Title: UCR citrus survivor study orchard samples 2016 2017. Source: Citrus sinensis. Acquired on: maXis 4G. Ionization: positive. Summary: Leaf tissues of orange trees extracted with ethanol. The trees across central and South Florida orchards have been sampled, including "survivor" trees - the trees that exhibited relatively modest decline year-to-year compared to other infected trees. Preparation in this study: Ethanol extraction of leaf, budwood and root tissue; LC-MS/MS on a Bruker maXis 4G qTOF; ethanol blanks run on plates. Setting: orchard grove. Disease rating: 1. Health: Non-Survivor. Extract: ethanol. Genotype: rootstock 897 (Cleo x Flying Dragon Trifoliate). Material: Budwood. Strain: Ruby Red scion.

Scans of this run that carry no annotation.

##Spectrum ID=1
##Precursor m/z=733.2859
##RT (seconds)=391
Mass | intensity
--- | ---
135.117 | 205
153.131 | 112
161.027 | 71
182.994 | 77
253.022 | 110
347.041 | 71
363.153 | 112
370.454 | 90
389.073 | 170
401.119 | 77
405.045 | 107
419.134 | 999
420.134 | 159
430.936 | 71
435.116 | 71
507.172 | 101
531.166 | 79
539.192 | 90
582.015 | 74
623.246 | 88
670.268 | 107
716.288 | 110

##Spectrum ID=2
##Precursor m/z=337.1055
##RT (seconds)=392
Mass | intensity
--- | ---
105.044 | 56
125.030 | 40
148.071 | 33
158.959 | 20
160.861 | 50
173.124 | 68
176.923 | 28
180.929 | 33
187.043 | 30
204.936 | 35
209.968 | 31
261.111 | 33
263.029 | 43
265.132 | 28
266.085 | 33
270.034 | 40
315.060 | 40
321.266 | 18
335.110 | 26
335.220 | 227
337.105 | 999

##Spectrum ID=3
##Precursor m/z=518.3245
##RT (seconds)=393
Mass | intensity
--- | ---
86.098 | 113
93.064 | 72
104.107 | 333
124.999 | 217
139.020 | 84
151.112 | 87
184.046 | 119
184.072 | 594
194.929 | 75
215.176 | 72
246.915 | 87
258.085 | 93
262.918 | 87
409.143 | 75
411.005 | 98
446.911 | 75
475.307 | 75
477.046 | 107
498.497 | 209
507.492 | 78
516.485 | 78
518.327 | 999

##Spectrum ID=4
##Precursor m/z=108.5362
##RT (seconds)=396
Mass | intensity
--- | ---
87.003 | 149
96.008 | 999
97.030 | 269
98.016 | 163
105.013 | 220

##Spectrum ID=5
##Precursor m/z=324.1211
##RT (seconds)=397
Mass | intensity
--- | ---
134.089 | 51
143.888 | 73
154.132 | 41
195.078 | 41
208.080 | 63
209.896 | 61
213.185 | 61
222.848 | 44
258.180 | 92
266.082 | 46
268.055 | 87
286.037 | 66
293.048 | 46
294.078 | 365
295.081 | 114
300.019 | 85
306.112 | 46
307.245 | 56
318.912 | 70
322.207 | 56
322.339 | 80
324.123 | 999

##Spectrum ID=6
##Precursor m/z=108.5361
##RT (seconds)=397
Mass | intensity
--- | ---
86.007 | 205
87.005 | 79
93.218 | 85
96.010 | 318
97.514 | 64
98.512 | 999

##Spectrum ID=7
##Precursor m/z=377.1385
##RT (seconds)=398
Mass | intensity
--- | ---
122.101 | 62
135.005 | 47
153.021 | 47
176.114 | 42
201.093 | 57
209.092 | 42
211.065 | 72
224.009 | 55
225.010 | 132
246.890 | 50
264.992 | 45
278.007 | 52
296.019 | 47
308.091 | 60
311.161 | 42
315.044 | 62
318.233 | 42
323.045 | 50
367.170 | 65
375.113 | 50
375.327 | 42
377.136 | 999

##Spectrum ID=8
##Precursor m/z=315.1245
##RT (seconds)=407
Mass | intensity
--- | ---
149.058 | 999
150.060 | 161
163.036 | 149
195.067 | 107
223.057 | 80
225.061 | 57
249.008 | 77
253.021 | 134
266.908 | 84
270.002 | 100
277.205 | 50
292.951 | 54
308.907 | 73
313.145 | 96
313.231 | 176

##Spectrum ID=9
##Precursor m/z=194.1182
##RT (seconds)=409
Mass | intensity
--- | ---
89.056 | 110
96.087 | 129
116.985 | 143
135.042 | 295
136.053 | 143
151.949 | 106
167.054 | 129
171.020 | 78
172.978 | 97
182.993 | 78
194.115 | 999

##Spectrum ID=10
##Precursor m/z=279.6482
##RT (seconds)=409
Mass | intensity
--- | ---
80.943 | 96
104.109 | 223
125.134 | 96
142.093 | 88
149.131 | 127
151.127 | 96
163.017 | 80
172.955 | 80
175.147 | 100
178.045 | 96
184.069 | 279
185.079 | 103
198.184 | 100
205.079 | 76
210.968 | 88
217.987 | 88
231.930 | 107
240.101 | 999
241.076 | 68
252.131 | 76
263.249 | 119
264.047 | 88

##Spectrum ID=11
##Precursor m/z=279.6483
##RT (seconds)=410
Mass | intensity
--- | ---
86.098 | 215
91.055 | 330
99.041 | 215
104.106 | 277
125.001 | 230
135.002 | 230
137.130 | 254
149.022 | 423
163.016 | 215
184.071 | 999
189.158 | 254
210.966 | 192
217.980 | 261
240.033 | 230
240.098 | 676
241.118 | 361
245.219 | 200
255.066 | 192
255.994 | 215
263.239 | 592
269.107 | 315
278.143 | 346

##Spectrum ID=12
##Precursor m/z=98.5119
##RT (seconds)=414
Mass | intensity
--- | ---
87.003 | 999
88.006 | 233
94.002 | 224
96.009 | 336

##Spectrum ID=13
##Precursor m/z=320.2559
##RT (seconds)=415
Mass | intensity
--- | ---
113.056 | 115
161.053 | 68
197.988 | 40
249.071 | 75
263.952 | 50
277.872 | 87
278.982 | 93
287.924 | 75
291.014 | 68
298.108 | 87
303.264 | 65
308.047 | 96
318.234 | 59
320.255 | 999

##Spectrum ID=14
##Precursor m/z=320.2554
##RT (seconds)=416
Mass | intensity
--- | ---
80.050 | 76
135.120 | 65
171.051 | 81
178.013 | 84
195.048 | 54
197.029 | 92
254.031 | 87
261.012 | 76
270.858 | 62
272.951 | 30
276.938 | 51
280.867 | 49
293.058 | 38
296.893 | 60
297.983 | 149
318.177 | 87
318.238 | 233
318.300 | 87
320.254 | 999

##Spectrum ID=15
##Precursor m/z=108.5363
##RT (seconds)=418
Mass | intensity
--- | ---
87.007 | 658
89.123 | 366
94.999 | 317
95.011 | 378
96.009 | 999
98.007 | 292

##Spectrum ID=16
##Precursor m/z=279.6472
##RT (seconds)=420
Mass | intensity
--- | ---
104.106 | 333
113.132 | 403
124.999 | 403
140.086 | 386
162.946 | 315
172.949 | 456
177.017 | 561
180.962 | 403
184.950 | 333
185.965 | 403
205.065 | 298
213.927 | 999
217.006 | 350
221.067 | 614
230.994 | 579
234.992 | 333
236.938 | 421
241.936 | 438
248.997 | 298
258.993 | 508
260.038 | 456
264.243 | 491

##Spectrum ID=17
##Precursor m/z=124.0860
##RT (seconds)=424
Mass | intensity
--- | ---
107.056 | 98
108.957 | 94
116.971 | 74
124.086 | 999

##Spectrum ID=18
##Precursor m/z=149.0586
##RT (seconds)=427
Mass | intensity
--- | ---
98.977 | 143
105.032 | 107
105.064 | 55
106.035 | 111
131.973 | 55
149.061 | 999

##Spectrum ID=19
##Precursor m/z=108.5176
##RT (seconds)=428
Mass | intensity
--- | ---
87.001 | 999
96.009 | 967
97.992 | 351
98.013 | 351
99.013 | 266

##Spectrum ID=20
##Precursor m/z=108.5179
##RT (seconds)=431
Mass | intensity
--- | ---
87.007 | 599
96.011 | 999
98.014 | 621
105.008 | 333
107.016 | 222

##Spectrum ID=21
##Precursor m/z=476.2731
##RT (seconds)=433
Mass | intensity
--- | ---
197.996 | 101
251.908 | 98
278.008 | 159
311.093 | 101
313.272 | 122
348.820 | 104
369.152 | 107
371.139 | 139
394.165 | 84
405.126 | 130
405.160 | 324
406.160 | 101
416.400 | 93
423.171 | 203
428.214 | 119
430.183 | 110
433.181 | 96
433.233 | 594
434.245 | 159
451.175 | 104
453.977 | 104
476.279 | 999

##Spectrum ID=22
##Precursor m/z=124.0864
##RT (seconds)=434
Mass | intensity
--- | ---
92.945 | 95
124.087 | 999

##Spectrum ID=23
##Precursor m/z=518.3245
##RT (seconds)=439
Mass | intensity
--- | ---
146.979 | 112
175.147 | 88
184.073 | 150
185.078 | 79
207.061 | 77
263.236 | 74
276.139 | 68
288.934 | 96
313.267 | 101
319.921 | 85
389.653 | 82
391.975 | 66
442.182 | 74
459.246 | 326
460.259 | 164
476.116 | 68
498.492 | 153
498.985 | 93
507.498 | 161
515.003 | 68
515.334 | 129
518.322 | 999

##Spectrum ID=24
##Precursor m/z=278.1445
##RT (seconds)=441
Mass | intensity
--- | ---
81.069 | 88
96.089 | 54
118.029 | 85
120.029 | 93
123.116 | 61
130.982 | 54
131.002 | 76
140.064 | 59
147.032 | 64
149.010 | 107
156.033 | 308
157.040 | 56
160.996 | 56
167.024 | 59
173.011 | 51
193.158 | 51
206.125 | 64
213.923 | 49
220.938 | 100
235.960 | 68
245.143 | 61
278.146 | 999

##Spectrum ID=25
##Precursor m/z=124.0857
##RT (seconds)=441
Mass | intensity
--- | ---
123.093 | 117
124.045 | 55
124.085 | 999

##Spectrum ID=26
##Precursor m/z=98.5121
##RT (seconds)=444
Mass | intensity
--- | ---
86.003 | 85
87.005 | 999
95.993 | 93
96.010 | 215

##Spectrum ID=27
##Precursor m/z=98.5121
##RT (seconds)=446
Mass | intensity
--- | ---
87.003 | 519
96.008 | 999

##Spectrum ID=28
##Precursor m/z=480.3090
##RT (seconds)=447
Mass | intensity
--- | ---
81.071 | 96
95.088 | 76
98.986 | 99
109.098 | 82
121.100 | 137
147.114 | 70
155.013 | 79
159.969 | 76
194.942 | 73
201.053 | 76
261.222 | 70
313.268 | 93
335.256 | 999
336.260 | 415
339.278 | 126
339.303 | 140
340.292 | 129
351.183 | 67
367.864 | 70
461.255 | 85
462.303 | 99
480.313 | 415

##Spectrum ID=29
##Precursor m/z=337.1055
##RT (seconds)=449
Mass | intensity
--- | ---
133.102 | 37
135.000 | 48
140.143 | 48
147.118 | 38
165.174 | 42
183.037 | 37
191.111 | 40
198.873 | 30
251.068 | 35
253.170 | 30
254.103 | 71
290.028 | 32
290.886 | 43
291.116 | 33
292.829 | 35
308.907 | 37
330.081 | 42
331.210 | 33
334.814 | 33
335.219 | 150
335.255 | 321
337.106 | 999

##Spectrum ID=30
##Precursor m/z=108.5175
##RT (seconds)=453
Mass | intensity
--- | ---
77.002 | 219
86.006 | 228
87.003 | 999
95.010 | 304
96.007 | 638
104.012 | 105
104.036 | 304

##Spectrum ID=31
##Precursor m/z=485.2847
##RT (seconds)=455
Mass | intensity
--- | ---
137.125 | 39
155.010 | 57
173.024 | 63
247.082 | 56
257.252 | 39
278.018 | 42
313.272 | 999
314.277 | 348
401.159 | 54
416.289 | 41
419.171 | 189
420.169 | 54
433.185 | 42
437.199 | 80
442.192 | 98
442.235 | 42
449.273 | 186
460.133 | 51
460.198 | 51
467.277 | 83
468.413 | 50
483.243 | 462

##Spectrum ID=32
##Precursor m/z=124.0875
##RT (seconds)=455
Mass | intensity
--- | ---
113.952 | 83
114.047 | 45
114.971 | 75
116.971 | 75
124.085 | 999

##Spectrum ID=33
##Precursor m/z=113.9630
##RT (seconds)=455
Mass | intensity
--- | ---
90.948 | 223
100.942 | 85
108.952 | 85
113.964 | 999

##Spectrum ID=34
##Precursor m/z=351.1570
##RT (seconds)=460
Mass | intensity
--- | ---
90.981 | 94
93.040 | 80
149.042 | 66
151.092 | 57
161.108 | 112
185.123 | 66
197.075 | 52
210.138 | 63
210.891 | 83
215.035 | 418
216.039 | 60
220.164 | 66
254.872 | 63
259.967 | 54
292.149 | 74
297.148 | 54
309.844 | 52
328.079 | 72
333.297 | 57
348.935 | 109
349.267 | 94
351.162 | 999

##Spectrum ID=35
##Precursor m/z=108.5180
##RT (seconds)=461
Mass | intensity
--- | ---
86.009 | 379
87.005 | 999
96.007 | 582
98.013 | 354
99.948 | 228
105.016 | 392

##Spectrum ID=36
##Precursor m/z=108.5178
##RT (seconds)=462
Mass | intensity
--- | ---
79.937 | 686
87.005 | 999
96.009 | 865

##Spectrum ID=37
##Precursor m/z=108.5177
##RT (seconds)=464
Mass | intensity
--- | ---
81.999 | 319
87.006 | 603
96.011 | 999
99.034 | 301
99.946 | 138

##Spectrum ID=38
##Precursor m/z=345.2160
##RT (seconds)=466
Mass | intensity
--- | ---
83.085 | 17
105.030 | 18
114.062 | 19
120.965 | 248
122.879 | 18
136.086 | 22
138.973 | 29
163.074 | 43
175.922 | 15
187.921 | 15
223.161 | 15
233.093 | 254
234.099 | 54
235.098 | 20
251.108 | 18
274.113 | 20
289.098 | 22
301.068 | 15
313.191 | 18
323.807 | 27
343.247 | 21
345.220 | 999

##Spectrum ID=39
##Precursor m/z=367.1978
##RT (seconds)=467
Mass | intensity
--- | ---
98.984 | 500
113.047 | 106
119.089 | 98
124.938 | 157
128.147 | 98
138.135 | 77
142.944 | 190
154.938 | 66
179.961 | 95
233.096 | 106
255.082 | 91
256.064 | 102
275.156 | 91
301.911 | 69
322.131 | 106
333.278 | 69
345.215 | 91
365.102 | 128
365.130 | 532
365.164 | 186
365.283 | 77
367.196 | 999

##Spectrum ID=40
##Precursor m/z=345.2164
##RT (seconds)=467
Mass | intensity
--- | ---
92.958 | 14
120.966 | 401
153.013 | 30
155.105 | 30
188.927 | 26
205.180 | 23
211.933 | 28
217.997 | 26
233.046 | 41
233.091 | 350
233.223 | 18
233.263 | 22
234.099 | 69
236.135 | 17
251.060 | 18
251.100 | 100
280.220 | 23
280.910 | 26
323.657 | 29
339.152 | 28
342.157 | 17
345.219 | 999

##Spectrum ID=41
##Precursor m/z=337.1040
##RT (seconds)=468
Mass | intensity
--- | ---
98.984 | 328
113.132 | 25
114.971 | 21
116.997 | 55
211.140 | 15
227.084 | 21
242.956 | 26
247.122 | 21
270.988 | 16
289.940 | 31
292.130 | 20
292.890 | 19
294.094 | 20
316.035 | 21
319.288 | 13
323.231 | 11
331.192 | 16
335.220 | 38
335.293 | 16
337.104 | 999

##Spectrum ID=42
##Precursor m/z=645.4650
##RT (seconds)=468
Mass | intensity
--- | ---
98.984 | 999
113.130 | 117
116.991 | 126
153.124 | 44
166.094 | 56
208.866 | 42
211.106 | 167
229.132 | 48
256.257 | 37
292.808 | 39
313.066 | 37
315.156 | 44
321.094 | 37
323.230 | 128
337.107 | 53
372.850 | 42
452.808 | 48
579.376 | 59
581.219 | 44
617.980 | 44
625.072 | 42
629.238 | 47

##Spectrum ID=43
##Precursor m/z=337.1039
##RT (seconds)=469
Mass | intensity
--- | ---
93.069 | 31
98.984 | 306
107.076 | 26
116.993 | 63
123.116 | 31
138.053 | 35
142.078 | 23
203.191 | 45
208.884 | 20
211.096 | 26
218.906 | 26
229.840 | 31
241.878 | 20
253.101 | 20
268.865 | 23
271.058 | 37
282.161 | 29
283.063 | 35
293.901 | 22
319.073 | 22
335.249 | 20
337.104 | 999

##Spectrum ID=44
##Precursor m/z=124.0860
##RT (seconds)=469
Mass | intensity
--- | ---
99.948 | 75
100.943 | 58
113.964 | 133
115.960 | 78
124.087 | 999

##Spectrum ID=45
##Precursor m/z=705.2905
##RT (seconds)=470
Mass | intensity
--- | ---
93.072 | 70
135.119 | 107
159.099 | 56
192.038 | 56
212.068 | 65
225.039 | 247
237.040 | 91
240.062 | 243
241.069 | 430
252.063 | 97
253.069 | 67
255.048 | 83
255.087 | 999
256.094 | 97
267.047 | 70
267.085 | 461
268.086 | 59
340.013 | 58
553.168 | 76
687.279 | 519
688.285 | 242
689.283 | 77

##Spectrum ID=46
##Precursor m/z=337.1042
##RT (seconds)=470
Mass | intensity
--- | ---
98.983 | 226
113.134 | 24
116.993 | 35
124.122 | 29
163.017 | 26
166.053 | 24
169.056 | 19
176.025 | 19
179.069 | 25
205.090 | 30
211.048 | 24
223.022 | 19
252.039 | 27
253.051 | 25
289.856 | 22
290.097 | 26
292.960 | 26
307.046 | 19
326.083 | 23
327.713 | 20
335.225 | 23
337.104 | 999

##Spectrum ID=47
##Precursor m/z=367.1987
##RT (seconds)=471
Mass | intensity
--- | ---
83.083 | 100
98.986 | 435
100.992 | 68
122.102 | 89
123.118 | 103
124.936 | 78
130.975 | 64
139.075 | 103
142.938 | 111
212.148 | 93
224.093 | 93
229.095 | 89
255.044 | 111
255.068 | 64
275.106 | 86
293.162 | 111
309.170 | 78
316.909 | 118
345.103 | 89
365.126 | 200
365.161 | 93
367.200 | 999

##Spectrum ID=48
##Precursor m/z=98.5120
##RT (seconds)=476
Mass | intensity
--- | ---
87.003 | 999
96.011 | 229

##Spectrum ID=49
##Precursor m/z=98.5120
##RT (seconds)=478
Mass | intensity
--- | ---
77.999 | 152
86.009 | 193
87.004 | 999
96.010 | 737

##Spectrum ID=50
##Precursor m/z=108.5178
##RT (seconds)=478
Mass | intensity
--- | ---
78.001 | 236
85.994 | 174
87.002 | 707
96.009 | 999
98.012 | 403

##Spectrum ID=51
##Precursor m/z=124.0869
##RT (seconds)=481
Mass | intensity
--- | ---
123.090 | 137
124.088 | 999

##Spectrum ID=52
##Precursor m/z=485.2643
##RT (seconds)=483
Mass | intensity
--- | ---
95.088 | 40
133.087 | 40
148.995 | 252
219.174 | 54
288.881 | 41
290.757 | 45
337.274 | 120
340.295 | 59
351.112 | 45
370.969 | 47
396.216 | 47
406.103 | 40
411.065 | 47
430.023 | 40
436.254 | 45
443.143 | 48
443.813 | 47
467.376 | 39
474.322 | 40
482.780 | 45
483.307 | 41
485.263 | 999

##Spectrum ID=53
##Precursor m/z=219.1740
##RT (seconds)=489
Mass | intensity
--- | ---
97.063 | 120
105.031 | 126
107.089 | 211
109.072 | 103
109.097 | 131
135.117 | 308
145.108 | 211
147.118 | 166
149.138 | 223
159.114 | 120
161.135 | 514
162.136 | 131
163.107 | 194
173.111 | 120
173.129 | 143
175.156 | 211
176.144 | 143
192.186 | 114
195.017 | 126
197.008 | 114
201.162 | 999
204.117 | 114

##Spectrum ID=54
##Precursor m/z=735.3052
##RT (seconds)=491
Mass | intensity
--- | ---
133.083 | 43
151.074 | 97
165.059 | 39
285.875 | 39
343.086 | 45
346.060 | 56
361.087 | 147
363.153 | 48
372.069 | 55
389.087 | 252
390.096 | 45
404.113 | 131
419.134 | 999
420.136 | 341
421.140 | 38
460.062 | 39
535.145 | 56
537.615 | 43
671.280 | 137
699.279 | 85
732.419 | 45
732.544 | 151

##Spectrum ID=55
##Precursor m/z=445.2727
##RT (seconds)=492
Mass | intensity
--- | ---
133.087 | 122
137.132 | 108
148.997 | 113
154.972 | 146
155.016 | 297
156.013 | 151
183.042 | 999
189.124 | 118
215.936 | 90
220.972 | 108
229.953 | 108
235.064 | 104
241.938 | 99
249.059 | 108
264.232 | 264
344.910 | 113
364.995 | 90
366.069 | 104
400.274 | 99
413.220 | 90
437.188 | 90
445.272 | 236

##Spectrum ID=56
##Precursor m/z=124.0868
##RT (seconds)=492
Mass | intensity
--- | ---
84.960 | 57
124.086 | 999

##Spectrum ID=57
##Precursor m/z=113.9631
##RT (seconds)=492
Mass | intensity
--- | ---
90.946 | 50
100.031 | 225
113.964 | 999

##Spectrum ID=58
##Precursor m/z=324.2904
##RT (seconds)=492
Mass | intensity
--- | ---
83.085 | 114
113.025 | 59
113.125 | 94
116.995 | 123
163.020 | 62
197.894 | 67
198.855 | 82
202.114 | 76
242.945 | 76
255.063 | 50
261.991 | 50
263.231 | 73
275.166 | 59
277.901 | 56
279.146 | 59
283.269 | 47
305.097 | 73
306.238 | 53
307.258 | 56
308.940 | 105
309.224 | 53
324.289 | 999

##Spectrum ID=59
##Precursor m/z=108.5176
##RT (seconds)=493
Mass | intensity
--- | ---
78.001 | 215
87.004 | 999
95.007 | 134
96.011 | 349
97.008 | 87
99.950 | 107
104.998 | 168

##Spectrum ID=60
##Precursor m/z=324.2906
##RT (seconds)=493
Mass | intensity
--- | ---
81.071 | 81
83.088 | 55
98.984 | 418
116.994 | 52
121.105 | 58
123.117 | 66
144.107 | 55
161.130 | 58
167.141 | 58
169.128 | 55
179.184 | 83
208.012 | 75
216.792 | 95
240.903 | 52
263.246 | 66
286.322 | 55
300.917 | 60
313.661 | 89
322.160 | 78
322.172 | 98
322.278 | 72
324.289 | 999

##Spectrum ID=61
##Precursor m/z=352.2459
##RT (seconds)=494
Mass | intensity
--- | ---
81.018 | 486
94.028 | 327
110.059 | 154
123.065 | 140
136.073 | 126
137.134 | 131
141.035 | 280
150.089 | 308
161.097 | 135
164.108 | 168
165.113 | 411
192.013 | 121
194.116 | 999
206.156 | 131
207.159 | 696
208.126 | 135
208.164 | 140
210.112 | 177
236.163 | 654
253.140 | 196
284.147 | 163
339.115 | 135

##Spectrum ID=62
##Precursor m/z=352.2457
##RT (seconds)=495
Mass | intensity
--- | ---
81.018 | 217
81.071 | 62
93.066 | 95
122.059 | 81
127.026 | 62
133.099 | 97
150.086 | 103
165.111 | 641
179.143 | 122
184.130 | 65
193.027 | 73
194.114 | 999
195.119 | 97
207.167 | 252
210.071 | 84
215.043 | 70
236.172 | 181
238.107 | 62
252.145 | 73
261.217 | 141
313.292 | 70
350.270 | 100

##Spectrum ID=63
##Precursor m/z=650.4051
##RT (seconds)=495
Mass | intensity
--- | ---
81.019 | 196
94.025 | 89
150.090 | 149
164.103 | 66
165.112 | 610
166.115 | 136
180.101 | 42
183.123 | 101
192.099 | 37
193.105 | 82
194.115 | 819
195.119 | 53
206.148 | 53
207.158 | 149
210.110 | 217
236.165 | 63
252.156 | 38
306.238 | 141
350.232 | 88
352.247 | 999
353.247 | 112
354.251 | 36
